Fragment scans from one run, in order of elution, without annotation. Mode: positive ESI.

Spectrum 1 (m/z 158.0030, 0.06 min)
(78.9972 | 7)
(97.0077 | 46)
(106.9920 | 37)
(125.0026 | 100)

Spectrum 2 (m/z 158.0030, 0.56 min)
(78.9973 | 7)
(97.0077 | 45)
(106.9920 | 38)
(125.0026 | 100)

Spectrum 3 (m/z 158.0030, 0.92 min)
(78.9972 | 6)
(97.0077 | 43)
(106.9920 | 35)
(125.0026 | 100)
(148.0184 | 2)

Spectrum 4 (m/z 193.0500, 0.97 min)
(81.0337 | 3)
(84.0572 | 64)
(87.0264 | 6)
(97.0285 | 17)
(129.0370 | 3)
(143.0163 | 6)
(147.0475 | 100)
(157.0321 | 3)
(161.0269 | 15)
(193.0529 | 12)

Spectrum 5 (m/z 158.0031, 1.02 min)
(78.9973 | 7)
(97.0077 | 44)
(106.9921 | 37)
(125.0027 | 100)
(158.0030 | 2)

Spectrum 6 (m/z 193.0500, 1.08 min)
(81.0338 | 4)
(84.0572 | 73)
(87.0264 | 7)
(97.0286 | 15)
(99.0443 | 3)
(115.0216 | 2)
(143.0163 | 11)
(147.0476 | 100)
(161.0269 | 32)
(175.0875 | 3)
(193.0511 | 6)

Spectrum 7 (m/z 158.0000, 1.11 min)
(78.9973 | 6)
(97.0077 | 43)
(106.9921 | 35)
(125.0026 | 100)

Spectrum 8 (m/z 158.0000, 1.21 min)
(78.9973 | 6)
(97.0077 | 44)
(106.9921 | 36)
(125.0027 | 100)
(148.0186 | 2)

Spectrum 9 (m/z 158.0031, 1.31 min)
(78.9973 | 7)
(97.0078 | 45)
(106.9921 | 34)
(112.0758 | 2)
(125.0027 | 100)
(140.0707 | 2)
(148.0186 | 2)

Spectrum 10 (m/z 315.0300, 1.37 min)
(181.0479 | 2)
(183.0646 | 3)
(199.0211 | 6)
(227.0165 | 70)
(269.0746 | 2)
(273.0226 | 15)
(297.1087 | 4)
(297.1449 | 2)
(315.0321 | 100)

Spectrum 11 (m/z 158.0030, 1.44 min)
(78.9973 | 6)
(97.0077 | 44)
(106.9921 | 37)
(112.0759 | 3)
(125.0027 | 100)
(140.0706 | 2)
(148.0186 | 2)

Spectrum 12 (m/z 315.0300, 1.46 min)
(122.0716 | 2)
(157.0110 | 2)
(177.0549 | 2)
(199.0211 | 6)
(227.0165 | 66)
(233.0799 | 1)
(255.0107 | 2)
(273.0220 | 12)
(280.0800 | 1)
(297.1028 | 2)
(315.0319 | 100)

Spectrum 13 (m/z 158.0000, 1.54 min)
(78.9972 | 6)
(97.0077 | 44)
(98.0601 | 2)
(106.9920 | 37)
(112.0757 | 3)
(125.0026 | 100)
(140.0705 | 3)
(148.0187 | 2)

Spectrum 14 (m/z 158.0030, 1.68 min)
(78.9973 | 6)
(97.0078 | 43)
(98.0601 | 4)
(106.9921 | 36)
(112.0758 | 5)
(125.0027 | 100)
(140.0706 | 4)
(148.0189 | 2)

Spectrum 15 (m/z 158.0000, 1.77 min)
(78.9973 | 6)
(97.0077 | 44)
(98.0602 | 3)
(106.9920 | 37)
(112.0758 | 4)
(125.0026 | 100)
(140.0706 | 4)

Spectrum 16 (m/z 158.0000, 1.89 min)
(78.9973 | 6)
(97.0078 | 45)
(98.0601 | 4)
(106.9921 | 35)
(112.0758 | 7)
(125.0027 | 100)
(140.0708 | 4)

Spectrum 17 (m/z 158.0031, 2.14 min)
(78.9973 | 7)
(97.0077 | 44)
(98.0601 | 2)
(106.9921 | 36)
(112.0760 | 2)
(125.0026 | 100)

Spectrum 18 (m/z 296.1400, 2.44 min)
(164.0934 | 100)
(278.1022 | 3)

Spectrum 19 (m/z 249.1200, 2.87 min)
(188.0944 | 4)
(203.1191 | 6)
(216.0902 | 7)
(231.1133 | 100)

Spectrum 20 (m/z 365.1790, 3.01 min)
(301.1127 | 3)
(319.1206 | 2)
(347.1682 | 100)
(365.1779 | 91)

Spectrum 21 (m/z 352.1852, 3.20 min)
(266.1842 | 100)
(308.1942 | 64)
(334.0918 | 2)
(334.2006 | 2)

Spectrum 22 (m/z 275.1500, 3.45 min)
(243.1205 | 25)
(257.0930 | 2)
(257.1360 | 73)
(275.1464 | 100)

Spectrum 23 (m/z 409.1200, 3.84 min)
(243.0780 | 8)
(261.0864 | 4)
(271.0709 | 8)
(273.0867 | 4)
(285.0873 | 26)
(289.0818 | 25)
(295.0726 | 3)
(297.0864 | 8)
(303.0971 | 16)
(307.0921 | 10)
(313.0817 | 34)
(315.0974 | 26)
(331.0926 | 100)
(333.1086 | 13)
(341.0772 | 8)
(345.1376 | 3)
(349.1036 | 63)
(359.0878 | 22)
(367.1143 | 6)
(377.0967 | 18)
(391.1088 | 21)
(409.1145 | 23)

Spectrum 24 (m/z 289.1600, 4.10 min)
(257.1363 | 28)
(271.1165 | 3)
(271.1517 | 62)
(289.1620 | 100)

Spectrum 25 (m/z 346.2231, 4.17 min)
(81.0703 | 6)
(86.0966 | 3)
(93.0701 | 3)
(95.0856 | 3)
(102.0552 | 55)
(105.0703 | 3)
(107.0860 | 3)
(109.0649 | 3)
(119.0860 | 2)
(120.0657 | 22)
(133.1017 | 3)
(135.0805 | 5)
(147.1171 | 5)
(159.1178 | 2)
(187.1449 | 7)
(205.0860 | 3)
(251.0924 | 2)
(265.1076 | 2)
(293.1021 | 3)
(311.1126 | 6)
(328.2133 | 17)
(346.2276 | 100)

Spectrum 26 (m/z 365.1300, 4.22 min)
(166.0494 | 5)
(227.0817 | 4)
(227.1052 | 4)
(241.0993 | 7)
(245.0928 | 32)
(259.1096 | 9)
(263.1027 | 27)
(269.0919 | 7)
(273.0837 | 5)
(273.1120 | 4)
(287.1023 | 30)
(291.0970 | 11)
(301.1116 | 6)
(305.1130 | 100)
(315.0942 | 12)
(315.1315 | 4)
(319.1460 | 14)
(323.1241 | 31)
(333.1082 | 31)
(347.1159 | 7)
(347.1506 | 5)
(365.1292 | 69)

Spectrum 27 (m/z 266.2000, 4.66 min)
(134.0462 | 3)
(165.0231 | 2)
(182.0497 | 100)
(194.0495 | 2)
(231.0701 | 8)
(248.0965 | 14)

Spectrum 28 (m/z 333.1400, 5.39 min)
(107.0855 | 5)
(151.0750 | 4)
(173.0697 | 7)
(212.0944 | 5)
(213.1026 | 5)
(214.1102 | 6)
(217.0591 | 21)
(227.1185 | 66)
(240.0893 | 4)
(241.1320 | 4)
(245.1290 | 12)
(254.1051 | 12)
(255.1136 | 34)
(269.1286 | 35)
(271.1426 | 8)
(272.1156 | 58)
(273.1236 | 20)
(287.1388 | 100)
(297.1214 | 4)
(305.1503 | 7)
(315.1332 | 51)
(333.1404 | 61)

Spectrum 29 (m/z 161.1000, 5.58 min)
(91.0544 | 3)
(105.0700 | 4)
(119.0857 | 6)
(127.0411 | 3)
(133.0649 | 93)
(133.1006 | 2)
(136.0465 | 12)
(138.0343 | 6)
(143.0859 | 3)
(145.0517 | 2)
(161.0964 | 100)

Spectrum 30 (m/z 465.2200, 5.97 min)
(95.0855 | 4)
(151.0758 | 4)
(165.0911 | 4)
(191.1066 | 4)
(192.0658 | 16)
(194.0816 | 14)
(210.1123 | 4)
(283.1064 | 4)
(284.1105 | 14)
(315.1679 | 4)
(327.1338 | 23)
(341.1487 | 5)
(357.1815 | 20)
(359.1558 | 4)
(386.1495 | 6)
(401.1705 | 52)
(433.1425 | 5)
(433.1973 | 100)
(433.3051 | 4)
(447.1660 | 6)
(447.2586 | 6)
(465.2138 | 59)

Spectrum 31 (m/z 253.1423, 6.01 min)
(87.0806 | 18)
(99.0441 | 11)
(105.0911 | 12)
(107.0856 | 21)
(111.0806 | 14)
(123.0805 | 18)
(133.1013 | 11)
(135.0806 | 18)
(137.0600 | 11)
(147.1169 | 10)
(149.0235 | 57)
(151.1119 | 11)
(153.0911 | 24)
(175.1117 | 18)
(177.0914 | 10)
(189.1276 | 11)
(193.1224 | 19)
(195.1019 | 22)
(207.1380 | 18)
(217.1223 | 10)
(235.1330 | 23)
(253.1413 | 100)

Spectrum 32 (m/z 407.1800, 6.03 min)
(95.0490 | 1)
(107.0855 | 1)
(109.0648 | 1)
(123.0801 | 1)
(145.0738 | 9)
(157.0836 | 1)
(177.0905 | 1)
(189.0632 | 1)
(233.0535 | 10)
(247.1057 | 4)
(255.1378 | 1)
(291.0952 | 25)
(297.1475 | 1)
(305.1463 | 7)
(311.1284 | 1)
(319.1506 | 1)
(325.1802 | 1)
(343.1539 | 1)
(349.1369 | 10)
(361.1595 | 2)
(389.1584 | 3)
(407.1755 | 100)

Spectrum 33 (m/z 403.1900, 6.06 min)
(95.0485 | 2)
(95.0856 | 2)
(97.0647 | 3)
(107.0853 | 2)
(109.0646 | 2)
(109.1014 | 2)
(121.1010 | 2)
(135.0798 | 5)
(151.0755 | 2)
(194.0652 | 2)
(207.1178 | 2)
(237.1267 | 2)
(267.1379 | 1)
(273.1659 | 5)
(321.1472 | 2)
(331.1352 | 2)
(331.1725 | 46)
(345.1898 | 11)
(358.2079 | 2)
(371.8637 | 1)
(385.1609 | 3)
(403.1899 | 100)

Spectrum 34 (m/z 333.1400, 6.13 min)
(122.0619 | 3)
(188.1070 | 4)
(214.0866 | 4)
(216.1027 | 4)
(227.1187 | 9)
(228.0902 | 7)
(228.1057 | 4)
(229.0974 | 5)
(240.0892 | 12)
(241.0975 | 9)
(245.0927 | 4)
(255.1129 | 37)
(256.0967 | 8)
(259.1078 | 14)
(268.0849 | 4)
(273.1234 | 85)
(283.1074 | 37)
(287.1380 | 4)
(288.1227 | 7)
(301.1180 | 100)
(315.1317 | 8)
(333.1416 | 35)

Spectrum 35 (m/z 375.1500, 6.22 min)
(166.0491 | 7)
(198.0904 | 6)
(226.0867 | 14)
(227.0813 | 8)
(238.0841 | 6)
(240.0999 | 5)
(241.0975 | 44)
(255.1110 | 6)
(268.0970 | 16)
(269.0918 | 31)
(270.1117 | 14)
(273.1242 | 12)
(282.1111 | 5)
(283.1073 | 11)
(298.1061 | 11)
(301.1177 | 42)
(311.1017 | 18)
(315.1328 | 33)
(326.1012 | 13)
(343.1293 | 15)
(347.1604 | 9)
(375.1507 | 100)

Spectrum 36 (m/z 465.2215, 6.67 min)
(109.0652 | 1)
(145.0738 | 8)
(151.0756 | 1)
(157.0845 | 1)
(189.0630 | 1)
(197.1149 | 1)
(233.0539 | 9)
(247.1056 | 2)
(291.0952 | 11)
(305.1471 | 11)
(331.1267 | 3)
(349.1378 | 17)
(363.1872 | 1)
(447.2060 | 1)
(465.2209 | 100)

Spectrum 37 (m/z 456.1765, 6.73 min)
(87.0442 | 8)
(93.0700 | 8)
(101.0599 | 21)
(115.0758 | 9)
(117.0551 | 10)
(168.9425 | 6)
(240.1201 | 14)
(447.3471 | 9)
(456.1739 | 100)

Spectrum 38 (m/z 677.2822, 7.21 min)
(180.0661 | 3)
(206.0458 | 3)
(226.1101 | 5)
(228.1256 | 2)
(241.0974 | 11)
(241.1336 | 5)
(243.1493 | 20)
(267.0772 | 3)
(269.1285 | 100)
(287.1386 | 6)
(299.1032 | 2)
(325.0820 | 8)
(326.0901 | 5)
(339.0975 | 4)
(359.1242 | 4)
(385.1037 | 19)
(403.1137 | 7)
(422.2078 | 7)
(645.2570 | 6)

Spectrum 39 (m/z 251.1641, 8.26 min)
(105.0699 | 15)
(107.0857 | 20)
(109.1010 | 18)
(119.0857 | 19)
(121.1013 | 19)
(123.0806 | 23)
(145.1014 | 20)
(147.1171 | 31)
(149.0962 | 19)
(151.0757 | 21)
(159.1172 | 16)
(173.1329 | 18)
(175.1120 | 15)
(191.1065 | 20)
(191.1433 | 32)
(193.1226 | 100)
(205.1225 | 14)
(205.1593 | 15)
(215.1438 | 21)
(233.1161 | 16)
(233.1542 | 32)
(251.1626 | 70)

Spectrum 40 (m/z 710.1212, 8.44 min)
(119.8996 | 4)
(120.0626 | 5)
(151.0872 | 5)
(162.1263 | 4)
(188.0345 | 9)
(206.0451 | 28)
(220.0602 | 28)
(238.0703 | 8)
(287.9529 | 8)
(299.1019 | 23)
(307.0713 | 5)
(307.6804 | 5)
(313.1180 | 22)
(339.0986 | 100)
(366.0810 | 7)
(373.1388 | 11)
(398.1120 | 61)
(399.1202 | 42)
(522.5961 | 5)
(551.1935 | 8)

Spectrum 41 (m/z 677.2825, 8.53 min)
(180.0662 | 4)
(226.1104 | 4)
(241.0977 | 8)
(241.1337 | 5)
(243.1496 | 18)
(267.0761 | 3)
(269.1286 | 100)
(287.1394 | 6)
(325.0820 | 9)
(326.0897 | 5)
(339.0974 | 4)
(359.1252 | 4)
(385.1035 | 19)
(403.1141 | 6)
(422.2084 | 8)
(645.2570 | 10)

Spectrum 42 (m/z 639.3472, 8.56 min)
(145.0741 | 3)
(197.1152 | 7)
(215.1264 | 1)
(233.0538 | 4)
(255.1571 | 13)
(273.1673 | 3)
(313.1974 | 4)
(363.1897 | 9)
(371.2418 | 2)
(389.1689 | 1)
(407.1802 | 6)
(421.2314 | 10)
(447.2110 | 4)
(465.2196 | 5)
(479.2753 | 1)
(523.2668 | 1)
(639.3476 | 100)

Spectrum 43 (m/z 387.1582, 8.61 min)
(107.0852 | 2)
(109.0652 | 2)
(126.0773 | 1)
(133.1011 | 2)
(136.0174 | 2)
(137.0966 | 2)
(151.1113 | 2)
(320.7768 | 2)
(321.7897 | 2)
(387.1595 | 100)

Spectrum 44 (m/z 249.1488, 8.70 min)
(105.0703 | 10)
(107.0858 | 10)
(119.0858 | 22)
(123.0803 | 6)
(133.1015 | 14)
(143.0860 | 14)
(145.1012 | 18)
(147.0806 | 12)
(147.1170 | 11)
(159.1170 | 11)
(161.0966 | 10)
(161.1328 | 15)
(171.1171 | 23)
(173.0967 | 6)
(175.1120 | 12)
(185.1331 | 49)
(189.0919 | 21)
(189.1278 | 100)
(203.1436 | 26)
(213.1278 | 11)
(231.1387 | 52)
(249.1508 | 71)

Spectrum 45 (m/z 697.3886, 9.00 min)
(145.0741 | 3)
(197.1155 | 3)
(233.0538 | 2)
(255.1568 | 8)
(273.1668 | 1)
(305.1475 | 1)
(313.1981 | 10)
(329.1940 | 1)
(331.2097 | 2)
(349.1381 | 2)
(363.1900 | 2)
(371.2412 | 12)
(389.2516 | 2)
(421.2308 | 5)
(429.2829 | 2)
(447.2117 | 1)
(465.2206 | 2)
(479.2722 | 3)
(537.3143 | 4)
(563.2949 | 2)
(581.3031 | 1)
(697.3893 | 100)

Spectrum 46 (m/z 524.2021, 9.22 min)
(150.1312 | 1)
(214.1594 | 10)
(228.1756 | 2)
(229.1827 | 16)
(242.1906 | 2)
(256.2063 | 10)
(270.2228 | 1)
(338.2862 | 1)
(382.2753 | 1)
(384.2307 | 1)
(396.2929 | 2)
(470.2213 | 1)
(488.2350 | 2)
(524.2026 | 100)

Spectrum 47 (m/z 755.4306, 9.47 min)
(145.0746 | 1)
(197.1154 | 5)
(233.0532 | 1)
(255.1566 | 6)
(271.1522 | 1)
(313.1985 | 10)
(329.1946 | 1)
(331.2123 | 1)
(363.1895 | 4)
(371.2410 | 15)
(389.2535 | 4)
(407.1794 | 1)
(421.2320 | 2)
(429.2831 | 1)
(479.2739 | 5)
(487.3275 | 1)
(505.2539 | 1)
(523.2650 | 1)
(537.3145 | 7)
(563.2990 | 3)
(581.3071 | 1)
(755.4313 | 100)

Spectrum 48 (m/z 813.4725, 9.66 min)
(197.1143 | 3)
(233.0543 | 2)
(255.1571 | 7)
(271.1524 | 2)
(273.1684 | 1)
(313.1979 | 10)
(331.2105 | 2)
(363.1902 | 2)
(371.2408 | 10)
(389.2513 | 2)
(421.2309 | 4)
(429.2822 | 8)
(447.2947 | 2)
(479.2744 | 3)
(487.3251 | 6)
(537.3129 | 4)
(545.3688 | 2)
(563.2956 | 2)
(581.3104 | 2)
(595.3563 | 3)
(653.3945 | 2)
(813.4737 | 100)

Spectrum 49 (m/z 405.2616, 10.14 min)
(81.0703 | 1)
(95.0493 | 1)
(95.0858 | 1)
(107.0859 | 1)
(109.1014 | 1)
(121.1017 | 1)
(123.0806 | 1)
(137.0962 | 1)
(147.1171 | 1)
(149.0238 | 1)
(317.2104 | 1)
(317.2450 | 39)
(343.2606 | 12)
(359.1596 | 13)
(359.2591 | 3)
(369.2070 | 1)
(387.2518 | 26)
(387.2990 | 1)
(405.2643 | 100)

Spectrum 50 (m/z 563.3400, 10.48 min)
(117.0908 | 1)
(145.0735 | 1)
(197.1158 | 1)
(233.0541 | 1)
(255.1572 | 3)
(271.1523 | 1)
(273.1677 | 1)
(313.1986 | 3)
(371.2409 | 1)
(421.2318 | 1)
(483.3020 | 1)
(503.3203 | 1)
(545.3673 | 1)
(563.3321 | 100)

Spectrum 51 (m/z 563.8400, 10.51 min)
(97.0649 | 1)
(101.0596 | 2)
(117.0904 | 1)
(119.0846 | 1)
(133.1008 | 1)
(145.0733 | 2)
(181.0826 | 1)
(193.9101 | 1)
(197.1151 | 2)
(233.0553 | 1)
(363.1887 | 2)
(454.2206 | 1)
(534.3157 | 1)
(563.8344 | 100)

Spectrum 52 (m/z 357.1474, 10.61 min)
(75.0449 | 1)
(95.0855 | 2)
(95.9533 | 1)
(107.0861 | 1)
(109.1014 | 1)
(119.0857 | 1)
(123.1172 | 1)
(159.1170 | 1)
(161.1331 | 1)
(219.1008 | 1)
(269.9415 | 1)
(296.2951 | 1)
(317.1812 | 1)
(327.1797 | 1)
(339.2299 | 1)
(357.1478 | 100)

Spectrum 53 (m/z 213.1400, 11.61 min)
(88.0760 | 1)
(95.0162 | 1)
(113.0171 | 1)
(129.0481 | 18)
(131.0272 | 6)
(145.0431 | 29)
(147.0223 | 3)
(179.1001 | 8)
(195.1315 | 18)
(197.1107 | 9)
(213.1423 | 100)

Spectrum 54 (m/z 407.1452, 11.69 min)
(142.9385 | 37)
(339.1582 | 100)
(339.1982 | 3)
(346.3072 | 10)

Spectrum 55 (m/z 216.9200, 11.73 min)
(80.9481 | 100)
(90.9768 | 27)

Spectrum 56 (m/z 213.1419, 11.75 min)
(88.0760 | 1)
(95.0161 | 2)
(129.0480 | 18)
(131.0273 | 5)
(145.0430 | 28)
(147.0224 | 3)
(179.1003 | 6)
(195.0943 | 1)
(195.1313 | 20)
(197.1107 | 9)
(213.1420 | 100)

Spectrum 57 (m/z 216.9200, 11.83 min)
(80.9481 | 100)
(90.9767 | 29)
(107.9666 | 3)

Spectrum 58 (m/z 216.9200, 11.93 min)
(80.9481 | 100)
(90.9768 | 29)
(107.9669 | 2)

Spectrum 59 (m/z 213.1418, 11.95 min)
(95.0160 | 1)
(113.0167 | 1)
(129.0480 | 19)
(131.0273 | 4)
(145.0429 | 34)
(147.0218 | 2)
(179.1002 | 6)
(195.1314 | 20)
(197.1106 | 10)
(213.1421 | 100)

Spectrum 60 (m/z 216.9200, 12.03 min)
(80.9481 | 100)
(90.9767 | 29)
(107.9667 | 2)

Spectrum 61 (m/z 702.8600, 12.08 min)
(90.9768 | 42)
(158.9643 | 52)
(226.9519 | 100)
(294.9396 | 3)
(362.9267 | 16)
(384.3262 | 3)
(385.3330 | 5)
(430.9163 | 5)

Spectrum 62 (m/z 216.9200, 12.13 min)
(80.9481 | 100)
(90.9768 | 27)
(107.9670 | 2)

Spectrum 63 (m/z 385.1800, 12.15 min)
(324.3260 | 100)
(385.1789 | 77)

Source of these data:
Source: Pseudo-nitzschia delicatissima
Mass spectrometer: Q-Exactive
Study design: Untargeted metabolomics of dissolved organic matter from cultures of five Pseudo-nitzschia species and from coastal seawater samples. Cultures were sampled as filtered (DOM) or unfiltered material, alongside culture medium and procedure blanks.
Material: culture dissolved organic matter
Extract: filtered (DOM)
Data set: Pseudonitzschia Metabolomes
